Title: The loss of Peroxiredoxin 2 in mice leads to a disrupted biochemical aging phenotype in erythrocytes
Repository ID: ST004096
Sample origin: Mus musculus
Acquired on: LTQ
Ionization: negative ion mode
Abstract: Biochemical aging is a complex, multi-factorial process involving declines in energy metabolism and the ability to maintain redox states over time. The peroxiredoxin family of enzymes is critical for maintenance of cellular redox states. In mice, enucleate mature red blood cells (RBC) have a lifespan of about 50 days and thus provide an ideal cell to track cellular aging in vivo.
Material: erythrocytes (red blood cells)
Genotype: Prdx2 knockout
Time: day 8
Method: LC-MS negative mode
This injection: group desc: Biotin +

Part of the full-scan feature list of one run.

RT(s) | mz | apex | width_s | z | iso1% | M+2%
101 | 204.2 | 2.0e3 | 10 | - | - | -
101 | 329.9 | 1.8e3 | 9 | - | - | -
101 | 263.0 | 1.6e3 | 2 | - | - | -
102 | 443.0 | 4.7e3 | 2 | 1 | 24 | -
102 | 251.2 | 4.5e3 | 2 | - | - | -
102 | 244.8 | 3.5e3 | 16 | - | - | -
102 | 328.8 | 2.4e3 | 12 | - | - | -
102 | 252.2 | 1.5e3 | 6 | - | - | -
102 | 160.3 | 2.1e3 | 6 | - | - | -
102 | 662.1 | 4.5e3 | 3 | - | - | -
103 | 132.3 | 4.5e3 | 11 | - | - | -
103 | 513.1 | 2.5e3 | 2 | - | - | -
103 | 260.8 | 1.5e3 | 16 | - | - | -
103 | 257.3 | 2.6e3 | 12 | - | - | -
103 | 383.2 | 1.8e3 | 2 | 1 | 30 | -
103 | 246.2 | 1.6e3 | 9 | - | - | -
104 | 421.0 | 2.2e3 | 3 | - | - | -
104 | 350.6 | 1.7e3 | 8 | - | - | -
104 | 530.0 | 2.0e3 | 2 | - | - | -
104 | 330.6 | 1.8e3 | 29 | - | - | -
105 | 429.1 | 2.2e3 | 2 | - | - | -
105 | 244.2 | 1.8e3 | 7 | - | - | -
105 | 258.6 | 1.6e3 | 5 | - | - | -
106 | 328.2 | 1.6e3 | 2 | - | - | -
106 | 363.0 | 1.4e3 | 5 | - | - | -
107 | 390.1 | 1.7e3 | 4 | - | - | -
107 | 434.4 | 9.4e3 | 2 | - | - | -
107 | 518.8 | 2.7e3 | 2 | 1 | 33 | -
107 | 456.9 | 1.7e3 | 4 | - | - | -
107 | 160.3 | 1.5e3 | 6 | - | - | -
107 | 457.1 | 2.3e3 | 2 | - | - | -
107 | 275.1 | 1.3e3 | 5 | - | - | -
108 | 328.7 | 2.2e3 | 4 | - | - | -
109 | 261.2 | 1.4e3 | 9 | - | - | -
109 | 156.3 | 2.4e3 | 3 | - | - | -
109 | 251.0 | 2.0e3 | 4 | - | - | -
110 | 341.2 | 3.3e3 | 2 | - | - | -
111 | 372.8 | 2.3e3 | 4 | - | - | -
111 | 300.4 | 1.5e3 | 3 | - | - | -
111 | 312.5 | 1.4e3 | 12 | - | - | -
111 | 259.1 | 1.6e3 | 4 | - | - | -
111 | 250.4 | 1.6e3 | 6 | - | - | -
112 | 334.5 | 1.5e3 | 2 | - | - | -
112 | 272.1 | 1.8e3 | 5 | - | - | -
112 | 328.4 | 1.6e3 | 5 | - | - | -
112 | 122.3 | 1.3e4 | 10 | - | - | -
113 | 301.0 | 3.0e3 | 5 | - | - | -
113 | 324.0 | 2.2e3 | 1 | - | - | -
113 | 519.0 | 1.3e3 | 3 | - | - | -
113 | 434.3 | 5.2e3 | 2 | - | - | -
113 | 239.2 | 4.5e3 | 3 | - | - | -
113 | 480.9 | 3.6e3 | 4 | - | - | -
113 | 479.0 | 1.9e3 | 3 | - | - | -
113 | 426.5 | 1.3e3 | 4 | 1 | 44 | -
114 | 232.2 | 4.0e3 | 3 | - | - | -
114 | 344.1 | 3.1e3 | 2 | - | - | -
114 | 608.0 | 2.6e3 | 1 | 1 | 34 | -
114 | 562.2 | 2.3e3 | 2 | - | - | -
114 | 220.1 | 1.9e3 | 2 | - | - | -
114 | 342.9 | 1.7e3 | 3 | - | - | -
114 | 716.2 | 1.7e3 | 3 | - | - | -
114 | 803.2 | 1.5e3 | 3 | - | - | -
114 | 266.3 | 1.4e3 | 10 | - | - | -
114 | 367.2 | 6.7e3 | 2 | 1 | 29 | -
114 | 233.1 | 6.2e3 | 2 | - | - | -
114 | 217.1 | 5.3e3 | 3 | - | - | -
114 | 170.2 | 5.0e3 | 5 | - | - | -
114 | 189.2 | 2.9e3 | 10 | - | - | -
114 | 208.1 | 2.3e3 | 5 | - | - | -
114 | 383.3 | 1.7e3 | 2 | - | - | -
114 | 366.2 | 1.5e3 | 2 | - | - | -
114 | 561.4 | 1.4e3 | 3 | - | - | -
115 | 377.2 | 2.9e3 | 4 | 1 | 41 | -
116 | 295.2 | 5.1e3 | 2 | 1 | 24 | -
116 | 443.1 | 2.2e3 | 4 | 1 | 27 | -
116 | 223.1 | 6.0e3 | 2 | - | - | -
116 | 441.2 | 1.6e3 | 3 | 1 | 35 | -
117 | 429.2 | 1.4e3 | 4 | - | - | -
117 | 636.2 | 1.7e3 | 2 | 1 | 36 | -
117 | 326.8 | 1.4e3 | 9 | - | - | -
117 | 305.0 | 1.4e3 | 2 | - | - | -
117 | 221.2 | 3.9e3 | 2 | - | - | -
117 | 372.5 | 1.9e3 | 3 | - | - | -
117 | 216.2 | 1.6e3 | 25 | - | - | -
118 | 178.2 | 1.4e4 | 2 | - | - | -
118 | 279.3 | 2.6e3 | 13 | - | - | -
118 | 363.5 | 1.8e3 | 3 | - | - | -
119 | 262.2 | 1.4e3 | 3 | - | - | -
119 | 254.5 | 9.9e3 | 36 | - | - | -
119 | 273.0 | 1.3e3 | 3 | - | - | -
120 | 328.6 | 2.3e3 | 4 | - | - | -
120 | 266.6 | 1.5e3 | 2 | - | - | -
120 | 298.3 | 1.5e3 | 8 | - | - | -
120 | 312.4 | 1.4e3 | 12 | - | - | -
120 | 246.2 | 1.4e3 | 5 | - | - | -
120 | 297.3 | 2.8e3 | 7 | - | - | -
120 | 206.3 | 1.8e3 | 3 | - | - | -
120 | 350.8 | 1.5e3 | 10 | - | - | -
121 | 132.2 | 4.8e3 | 5 | - | - | -
121 | 268.5 | 1.6e3 | 3 | - | - | -
121 | 362.5 | 1.5e3 | 2 | - | - | -
121 | 443.1 | 5.4e3 | 4 | 1 | 24 | -
121 | 250.9 | 2.6e3 | 11 | - | - | -
121 | 226.2 | 1.6e3 | 12 | - | - | -
122 | 311.3 | 1.4e3 | 13 | - | - | -
122 | 328.2 | 2.0e3 | 4 | - | - | -
122 | 228.4 | 5.2e3 | 3 | - | - | -
122 | 282.6 | 3.2e3 | 3 | - | - | -
123 | 244.9 | 3.4e3 | 13 | - | - | -
123 | 427.1 | 2.0e3 | 3 | - | - | -
123 | 344.9 | 1.5e3 | 6 | - | - | -
123 | 320.6 | 1.8e3 | 18 | - | - | -
123 | 204.2 | 1.6e3 | 15 | - | - | -
123 | 428.4 | 1.5e3 | 3 | - | - | -
124 | 202.2 | 1.5e3 | 7 | - | - | -
124 | 252.5 | 1.4e3 | 5 | - | - | -
124 | 316.5 | 2.2e3 | 3 | - | - | -
125 | 266.4 | 1.6e3 | 7 | - | - | -
125 | 247.0 | 1.5e3 | 6 | - | - | -
125 | 273.1 | 1.4e3 | 5 | - | - | -
126 | 222.0 | 2.5e3 | 4 | - | - | -
126 | 334.6 | 1.3e3 | 8 | - | - | -
128 | 285.3 | 1.5e3 | 13 | - | - | -
128 | 439.3 | 9.7e3 | 3 | 1 | 37 | 7
128 | 292.0 | 5.4e3 | 4 | 1 | 30 | 16
128 | 938.6 | 4.4e3 | 3 | 1 | 63 | -
128 | 835.2 | 2.0e3 | 4 | 1 | 32 | -
128 | 246.2 | 2.0e3 | 5 | - | - | -
128 | 259.9 | 1.9e3 | 3 | - | - | -
128 | 462.3 | 1.9e3 | 2 | - | - | -
128 | 859.1 | 1.7e3 | 2 | 1 | 33 | 20
128 | 244.2 | 1.4e3 | 6 | - | - | -
128 | 128.2 | 1.3e3 | 7 | - | - | -
128 | 461.2 | 1.3e3 | 2 | - | - | -
129 | 647.3 | 4.0e3 | 3 | 1 | 53 | -
129 | 268.2 | 2.7e3 | 3 | - | - | -
129 | 267.4 | 2.4e3 | 5 | - | - | -
129 | 329.1 | 2.2e3 | 4 | - | - | -
129 | 286.5 | 1.6e3 | 5 | - | - | -
129 | 307.7 | 1.5e3 | 3 | - | - | -
129 | 327.1 | 1.4e3 | 6 | - | - | -
129 | 373.7 | 1.3e3 | 2 | - | - | -
129 | 253.2 | 1.1e4 | 3 | - | - | -
129 | 339.2 | 6.3e3 | 3 | 1 | 22 | 16
129 | 282.3 | 3.1e3 | 10 | - | - | -
129 | 647.8 | 2.5e3 | 3 | - | - | -
129 | 663.5 | 1.6e3 | 3 | - | - | -
129 | 455.2 | 1.5e3 | 4 | - | - | -
130 | 235.1 | 2.2e3 | 4 | - | - | -
130 | 646.7 | 1.9e3 | 4 | - | - | -
130 | 438.3 | 1.7e3 | 3 | - | - | -
130 | 686.2 | 1.5e3 | 3 | - | - | -
130 | 330.9 | 1.4e3 | 3 | - | - | -
133 | 192.1 | 5.6e3 | 2 | - | - | -
133 | 196.1 | 2.8e3 | 6 | - | - | -
133 | 375.5 | 1.3e3 | 2 | - | - | -
134 | 363.3 | 2.1e3 | 4 | - | - | -
134 | 784.2 | 2.0e3 | 2 | 1 | 46 | -
134 | 191.2 | 3.8e3 | 2 | - | - | -
134 | 330.1 | 1.7e3 | 6 | - | - | -
135 | 328.5 | 2.8e3 | 8 | - | - | -
135 | 315.9 | 1.5e3 | 3 | - | - | -
135 | 427.7 | 1.4e3 | 2 | - | - | -
135 | 160.2 | 1.8e3 | 17 | - | - | -
135 | 325.0 | 1.4e3 | 2 | - | - | -
136 | 261.1 | 2.1e3 | 5 | - | - | -
136 | 312.3 | 1.4e3 | 12 | - | - | -
136 | 156.5 | 3.0e3 | 10 | - | - | -
137 | 372.4 | 2.8e3 | 1 | - | - | -
137 | 313.1 | 1.7e3 | 3 | - | - | -
137 | 329.3 | 2.7e3 | 5 | - | - | -
137 | 246.1 | 1.7e3 | 4 | - | - | -
137 | 333.4 | 1.5e3 | 9 | - | - | -
139 | 336.3 | 1.4e3 | 4 | - | - | -
140 | 120.3 | 3.8e3 | 26 | - | - | -
141 | 247.0 | 1.5e3 | 11 | - | - | -
141 | 383.2 | 6.0e3 | 2 | 1 | 32 | 11
142 | 363.3 | 1.7e3 | 5 | - | - | -
143 | 372.7 | 2.6e3 | 11 | - | - | -
143 | 406.9 | 1.5e3 | 5 | - | - | -
143 | 144.3 | 3.7e3 | 11 | - | - | -
143 | 301.1 | 1.7e3 | 11 | - | - | -
143 | 312.6 | 1.6e3 | 3 | - | - | -
143 | 329.6 | 1.4e3 | 4 | - | - | -
144 | 216.6 | 2.9e3 | 3 | - | - | -
144 | 327.1 | 1.8e3 | 6 | - | - | -
144 | 476.2 | 1.3e3 | 2 | 1 | 39 | -
145 | 266.8 | 2.4e3 | 5 | - | - | -
145 | 250.5 | 3.1e3 | 7 | - | - | -
145 | 561.1 | 1.7e3 | 3 | - | - | -
145 | 268.1 | 1.3e3 | 5 | - | - | -
146 | 206.2 | 3.4e3 | 3 | - | - | -
146 | 278.2 | 1.3e3 | 3 | - | - | -
146 | 238.2 | 4.3e3 | 2 | - | - | -
146 | 558.8 | 3.0e3 | 3 | 1 | 36 | -
146 | 328.7 | 2.2e3 | 14 | - | - | -
147 | 244.3 | 2.1e3 | 11 | - | - | -
148 | 315.0 | 1.8e3 | 5 | - | - | -
148 | 260.5 | 1.3e3 | 4 | - | - | -
148 | 298.3 | 1.6e3 | 13 | - | - | -
